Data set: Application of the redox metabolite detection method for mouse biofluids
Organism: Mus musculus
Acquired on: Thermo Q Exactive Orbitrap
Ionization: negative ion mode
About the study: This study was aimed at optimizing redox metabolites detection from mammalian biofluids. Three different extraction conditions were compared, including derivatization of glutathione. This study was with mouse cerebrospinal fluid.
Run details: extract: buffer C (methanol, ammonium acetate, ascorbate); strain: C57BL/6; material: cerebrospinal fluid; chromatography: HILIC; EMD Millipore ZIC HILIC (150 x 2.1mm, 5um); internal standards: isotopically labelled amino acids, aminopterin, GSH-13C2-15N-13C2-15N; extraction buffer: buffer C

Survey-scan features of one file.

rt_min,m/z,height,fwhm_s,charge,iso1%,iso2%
14.02,103.999,2.1e4,8,-,-,-
14.02,224.916,2.0e4,6,-,-,-
14.05,175.032,4.5e4,7,-,-,-
14.05,367.052,3.0e4,16,-,-,-
14.05,253.002,2.9e4,11,-,-,-
14.05,332.063,2.2e4,9,-,-,-
14.07,351.057,9.2e4,6,1,12,-
14.07,125.061,2.2e4,89,-,-,-
14.10,185.091,4.0e4,21,-,-,-
14.10,213.143,2.0e4,28,-,-,-
14.12,146.102,3.0e4,23,-,-,-
14.12,155.072,2.6e4,44,-,-,-
14.12,223.134,2.0e4,5,-,-,-
14.15,122.968,1.1e5,181,-,-,-
14.15,198.954,7.7e4,313,-,-,-
14.15,294.180,2.7e4,21,-,-,-
14.15,134.865,2.6e4,11,-,-,-
14.15,212.002,2.5e4,20,-,-,-
14.15,297.883,2.2e4,6,-,-,-
14.15,278.999,2.2e4,9,-,-,-
14.15,119.035,2.1e4,9,-,-,-
14.17,122.033,3.2e4,68,-,-,-
14.20,153.113,8.6e4,26,-,-,-
14.20,294.135,2.9e4,31,-,-,-
14.20,201.113,2.0e4,12,-,-,-
14.22,239.060,2.4e5,19,-,-,-
14.22,321.063,3.6e4,12,-,-,-
14.23,223.028,1.5e5,21,-,-,-
14.23,149.097,3.6e4,46,-,-,-
14.23,240.059,3.6e4,14,-,-,-
14.23,241.057,3.4e4,14,-,-,-
14.23,89.043,2.8e4,15,-,-,-
14.23,163.077,2.3e4,45,-,-,-
14.23,198.990,2.1e4,6,-,-,-
14.23,105.056,2.1e4,17,-,-,-
14.23,197.097,2.0e4,29,-,-,-
14.25,113.061,3.5e4,103,-,-,-
14.25,178.096,3.4e4,65,-,-,-
14.25,166.023,3.1e4,29,-,-,-
14.25,256.891,3.1e4,18,-,-,-
